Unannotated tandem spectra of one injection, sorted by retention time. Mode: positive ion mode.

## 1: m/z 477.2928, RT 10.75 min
123.114	79%
135.002	70%
184.898	100%
209.036	94%
226.955	75%
228.264	66%
270.980	100%
284.327	72%
306.895	75%
338.831	72%
407.302	77%
423.982	68%
432.267	89%
441.253	92%
441.291	83%
459.285	79%
460.263	68%
474.315	68%
474.348	70%
475.095	83%
475.234	83%
475.285	74%

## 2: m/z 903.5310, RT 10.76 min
60.080	9%
158.966	10%
226.949	100%
246.063	9%
257.077	9%
265.957	13%
293.997	9%
294.941	12%
348.749	10%
362.923	23%
364.919	9%
430.912	13%
441.304	9%
442.282	9%
482.524	12%
498.905	19%
634.867	13%
634.919	14%
686.724	13%
770.855	21%
771.489	10%
771.861	11%

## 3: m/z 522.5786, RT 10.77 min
122.076	38%
147.073	35%
153.090	28%
184.889	80%
189.090	36%
231.087	32%
264.871	28%
270.285	28%
320.863	40%
353.841	33%
372.382	32%
388.857	35%
408.270	28%
454.186	32%
459.299	29%
459.969	31%
485.281	32%
504.522	30%
519.328	34%
519.834	40%
520.583	100%
521.055	30%

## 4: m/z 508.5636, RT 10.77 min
133.082	17%
166.100	18%
172.065	17%
182.116	18%
197.975	20%
198.059	19%
226.955	24%
259.114	18%
260.889	20%
270.884	19%
306.887	18%
342.764	18%
394.877	24%
440.534	22%
440.939	18%
441.065	18%
441.294	100%
442.302	34%
443.295	23%
465.934	21%
505.231	19%
505.354	38%

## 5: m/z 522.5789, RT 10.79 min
155.072	30%
184.889	54%
223.086	36%
253.874	31%
270.316	100%
320.966	30%
340.371	30%
356.351	38%
386.863	36%
388.849	57%
392.091	33%
401.316	39%
404.944	34%
440.991	31%
442.290	30%
454.960	30%
455.310	48%
469.940	31%
519.318	34%
519.828	39%
520.579	51%
520.846	30%

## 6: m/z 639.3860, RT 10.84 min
171.059	51%
199.100	59%
250.259	60%
259.121	49%
261.131	51%
265.973	55%
311.295	81%
362.919	59%
371.160	81%
437.154	51%
437.883	51%
441.258	56%
441.288	58%
456.336	58%
462.133	52%
541.066	53%
569.312	100%
569.358	50%
592.300	91%
592.721	59%
636.366	53%
636.421	63%

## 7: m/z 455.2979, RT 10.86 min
49.022	49%
124.083	43%
144.101	41%
175.018	38%
184.891	43%
185.891	39%
203.906	51%
249.111	44%
252.883	100%
315.164	43%
317.923	45%
342.766	44%
372.967	45%
388.321	41%
388.852	43%
414.257	40%
419.766	59%
432.278	40%
452.481	46%
453.232	85%
453.321	68%
453.789	40%

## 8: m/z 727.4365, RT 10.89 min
147.997	34%
158.964	44%
226.951	60%
227.937	30%
252.878	100%
301.170	32%
331.170	34%
343.135	28%
383.898	29%
456.332	32%
494.922	37%
524.844	33%
557.227	29%
571.849	28%
639.388	29%
657.376	32%
658.370	29%
685.429	35%
686.439	39%
688.955	29%
714.675	33%
725.466	32%

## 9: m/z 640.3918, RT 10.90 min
171.065	58%
226.952	100%
227.952	49%
231.100	48%
310.909	51%
311.306	65%
337.060	58%
362.934	59%
363.932	47%
371.159	79%
439.137	52%
501.916	52%
503.380	47%
569.316	100%
569.363	54%
570.316	89%
573.359	53%
594.841	48%
631.446	51%
637.256	59%
638.403	85%
638.684	48%

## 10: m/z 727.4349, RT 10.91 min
140.069	29%
158.968	27%
174.941	33%
184.885	27%
214.116	27%
226.950	100%
252.877	93%
289.100	29%
295.004	26%
320.864	41%
335.227	30%
366.796	30%
406.836	27%
420.890	27%
457.369	32%
519.850	27%
524.836	28%
592.820	42%
617.171	30%
685.437	60%
723.510	41%
725.502	26%

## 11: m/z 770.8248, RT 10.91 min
147.087	10%
158.965	12%
226.951	100%
262.908	10%
329.075	10%
336.927	10%
362.928	11%
430.916	17%
455.307	18%
469.906	10%
472.925	10%
498.906	29%
499.911	14%
537.924	10%
566.883	35%
605.899	15%
634.868	34%
701.400	11%
702.869	19%
730.842	10%
766.503	11%
767.557	12%

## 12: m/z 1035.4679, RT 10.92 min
226.951	100%
270.976	25%
280.151	29%
281.139	33%
362.921	24%
366.194	25%
384.240	24%
485.429	21%
488.754	24%
494.575	30%
556.751	21%
566.867	31%
631.844	23%
650.252	23%
798.338	22%
830.813	34%
896.784	29%
936.793	25%
952.275	28%
970.350	26%
972.627	26%
1030.540	23%

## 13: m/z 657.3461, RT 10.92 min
95.097	38%
122.091	41%
129.985	46%
165.012	43%
184.888	37%
226.954	100%
239.086	38%
283.265	41%
336.923	38%
347.134	40%
385.892	36%
386.193	39%
455.319	39%
456.875	42%
496.569	38%
511.916	39%
524.827	52%
572.380	44%
575.279	39%
591.368	39%
601.562	45%
620.409	60%

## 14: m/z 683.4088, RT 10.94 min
69.014	47%
125.874	52%
150.127	40%
158.962	74%
165.933	39%
200.946	42%
209.048	41%
226.952	58%
243.932	46%
262.115	40%
265.963	51%
297.272	41%
305.154	62%
312.046	44%
362.751	49%
362.935	44%
375.257	48%
435.228	44%
545.006	40%
613.350	100%
614.337	40%
681.441	86%

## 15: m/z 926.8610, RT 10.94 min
158.970	11%
167.949	7%
216.939	7%
226.951	29%
227.956	8%
270.976	8%
273.205	9%
362.930	9%
388.857	9%
438.504	7%
451.962	7%
472.829	7%
494.563	100%
495.569	38%
496.571	12%
508.571	10%
566.887	10%
587.140	8%
660.815	9%
729.761	8%
787.839	10%
796.776	7%

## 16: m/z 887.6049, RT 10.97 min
127.932	8%
128.068	7%
152.965	7%
158.966	11%
226.953	29%
230.145	7%
265.969	8%
270.980	6%
347.027	6%
354.887	6%
362.921	10%
381.098	6%
430.910	10%
454.487	8%
455.312	100%
456.318	26%
457.318	10%
458.279	6%
504.961	7%
528.811	6%
551.504	7%
820.074	7%

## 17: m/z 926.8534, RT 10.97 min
158.965	7%
226.953	21%
294.953	6%
295.162	7%
299.101	7%
362.930	9%
425.887	7%
447.193	8%
469.922	7%
494.563	100%
495.570	37%
496.575	16%
498.594	8%
498.904	8%
509.573	7%
522.595	13%
592.822	7%
652.116	8%
719.868	7%
859.540	19%
887.572	7%
923.004	7%

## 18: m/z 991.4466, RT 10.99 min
158.965	40%
165.009	34%
200.954	62%
226.949	100%
234.980	41%
265.963	38%
266.029	31%
280.138	30%
298.897	31%
338.222	29%
410.215	34%
438.508	30%
442.881	29%
455.230	30%
455.309	82%
460.964	29%
467.306	29%
517.489	32%
573.395	29%
719.862	45%
747.477	34%
987.534	36%

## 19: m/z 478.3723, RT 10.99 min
127.146	60%
133.082	37%
149.022	42%
212.239	35%
223.017	48%
228.261	47%
242.279	35%
265.967	42%
270.321	41%
275.163	40%
326.078	38%
341.167	44%
345.153	34%
371.170	38%
392.173	36%
392.228	37%
411.163	39%
433.326	34%
434.332	57%
441.297	100%
475.307	36%
476.311	38%

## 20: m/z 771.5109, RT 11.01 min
107.085	10%
128.972	9%
158.967	13%
226.952	100%
227.956	9%
231.057	9%
265.957	9%
337.249	8%
338.112	9%
339.178	9%
362.925	42%
430.918	29%
469.932	12%
498.896	24%
499.921	8%
525.329	8%
550.747	9%
564.338	8%
566.888	27%
701.392	12%
767.537	9%
769.566	10%

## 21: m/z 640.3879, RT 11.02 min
216.096	48%
226.953	70%
252.882	49%
255.233	44%
265.961	68%
283.264	100%
285.137	42%
296.370	42%
312.296	65%
364.915	56%
373.274	45%
401.937	42%
412.145	46%
436.999	57%
498.909	47%
507.903	49%
509.286	44%
530.093	50%
553.323	42%
569.316	50%
637.306	74%
638.138	43%

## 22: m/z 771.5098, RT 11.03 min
158.965	20%
226.953	100%
227.954	10%
337.140	9%
362.929	31%
363.919	10%
393.212	10%
401.935	9%
430.916	82%
431.058	11%
431.913	13%
469.924	17%
494.567	10%
498.899	40%
499.908	13%
566.886	42%
634.873	19%
635.870	9%
702.869	12%
767.523	16%
768.519	10%
769.514	10%

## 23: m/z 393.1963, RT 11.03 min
125.096	31%
149.029	44%
158.966	100%
226.951	83%
327.144	32%
335.297	30%
345.095	53%
352.974	38%
358.734	48%
362.199	33%
380.878	41%
390.304	39%
391.208	73%

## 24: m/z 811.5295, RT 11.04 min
129.987	47%
133.083	32%
150.133	27%
226.949	100%
265.962	98%
268.115	30%
272.135	30%
301.181	28%
362.928	30%
404.939	32%
430.917	43%
447.911	28%
455.296	46%
469.922	28%
472.892	38%
511.882	28%
561.450	28%
673.883	41%
681.424	50%
741.468	30%
751.550	30%
809.569	55%

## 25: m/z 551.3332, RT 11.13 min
166.089	48%
173.082	42%
208.202	42%
235.001	53%
255.290	38%
269.314	38%
283.318	45%
291.235	42%
304.973	47%
375.199	46%
377.732	44%
450.515	41%
479.282	37%
481.261	100%
497.272	73%
506.566	74%
520.599	42%
540.874	54%
548.331	88%
549.335	51%
549.393	45%
549.598	42%

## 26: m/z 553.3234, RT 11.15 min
122.094	4%
226.952	3%
245.109	4%
284.267	3%
362.928	5%
420.874	5%
441.222	7%
442.214	7%
481.307	4%
484.973	4%
496.312	3%
497.278	100%
497.457	3%
497.546	4%
498.283	32%
499.289	11%
550.619	6%
551.356	53%
551.504	5%
551.624	7%
551.821	9%
553.326	5%

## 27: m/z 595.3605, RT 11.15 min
158.964	20%
171.062	12%
226.954	27%
252.885	17%
261.137	11%
268.306	11%
320.863	12%
388.852	11%
441.208	16%
456.835	16%
457.840	11%
497.280	100%
498.283	32%
525.293	24%
527.292	20%
547.262	13%
550.584	13%
553.341	40%
553.448	21%
577.507	11%
592.645	11%
593.433	17%

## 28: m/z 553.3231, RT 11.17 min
122.098	5%
217.081	3%
226.953	9%
254.295	3%
256.112	3%
284.832	3%
327.201	3%
441.213	4%
442.219	3%
464.527	3%
495.981	3%
496.724	3%
497.280	100%
498.283	25%
499.287	9%
508.529	4%
538.306	4%
550.587	4%
550.632	11%
551.213	3%
551.355	64%
551.635	8%

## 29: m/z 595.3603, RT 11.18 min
142.065	13%
158.964	31%
165.125	12%
226.954	22%
259.032	12%
267.226	13%
331.177	14%
362.928	34%
441.220	18%
459.224	13%
497.279	100%
497.476	17%
498.288	34%
501.297	19%
509.280	15%
525.286	16%
526.297	14%
553.346	30%
553.456	14%
554.337	14%
555.443	16%
592.610	12%

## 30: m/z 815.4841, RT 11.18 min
197.982	41%
200.953	40%
226.952	76%
232.993	42%
242.931	40%
265.972	41%
270.986	39%
295.181	44%
337.148	48%
343.887	50%
352.900	43%
359.885	44%
362.923	100%
369.168	42%
412.951	38%
415.860	45%
430.907	39%
440.958	38%
469.341	54%
498.294	40%
746.424	41%
746.892	43%

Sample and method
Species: Cyanobacteria
MS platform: maXis
Preparation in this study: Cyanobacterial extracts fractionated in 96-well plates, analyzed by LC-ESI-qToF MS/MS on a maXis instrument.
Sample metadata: method: LC-ESI-qToF MS/MS, maXis
Data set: Cyanobacteria
MassIVE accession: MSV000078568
